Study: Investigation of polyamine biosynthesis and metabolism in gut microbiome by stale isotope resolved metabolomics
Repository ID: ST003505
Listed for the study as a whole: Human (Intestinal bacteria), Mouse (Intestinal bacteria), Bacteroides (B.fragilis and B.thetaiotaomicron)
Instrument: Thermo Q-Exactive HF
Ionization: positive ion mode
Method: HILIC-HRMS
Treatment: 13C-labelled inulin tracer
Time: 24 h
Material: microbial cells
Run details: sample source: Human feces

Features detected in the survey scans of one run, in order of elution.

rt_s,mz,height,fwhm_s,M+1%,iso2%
244,301.1065,1.6e5,3,-,-
244,423.2226,1.5e5,3,-,-
244,402.2119,1.5e5,2,-,-
244,324.1549,1.4e5,3,-,-
244,300.1914,1.3e5,2,-,-
244,259.1075,1.3e5,4,-,-
244,689.4329,1.3e5,2,-,-
244,446.2600,1.3e5,4,-,-
244,286.2005,1.3e5,3,-,-
244,173.1283,1.3e5,4,-,-
245,228.1340,1.9e6,4,12,-
245,255.1447,1.7e6,5,13,-
245,171.1126,1.7e6,4,9,-
245,168.0145,1.6e6,4,-,-
245,347.1919,1.6e6,3,12,-
245,397.2189,1.5e6,3,20,-
245,530.2967,1.3e6,2,25,-
245,252.1087,1.2e6,6,12,-
245,199.9866,1.2e6,3,-,-
245,674.3495,1.0e6,3,38,-
245,508.2512,9.8e5,3,24,-
245,373.2804,9.7e5,3,17,-
245,182.0810,9.5e5,4,-,-
245,149.0596,8.8e5,4,-,-
245,444.2449,7.4e5,3,-,-
245,261.1230,6.0e5,3,-,-
245,320.1812,5.5e5,2,-,-
245,272.1601,5.5e5,4,-,-
245,303.1657,4.8e5,4,-,-
245,357.2126,4.4e5,3,-,-
245,276.1549,4.3e5,4,-,-
245,402.2340,4.2e5,2,-,-
245,214.1183,4.2e5,4,-,-
245,316.1862,4.2e5,3,-,-
245,243.0873,4.1e5,3,-,-
245,306.1654,4.1e5,4,-,-
245,150.9881,4.1e5,4,-,-
245,356.1922,4.0e5,3,-,-
245,514.3926,3.9e5,4,25,-
245,437.2021,3.9e5,3,-,-
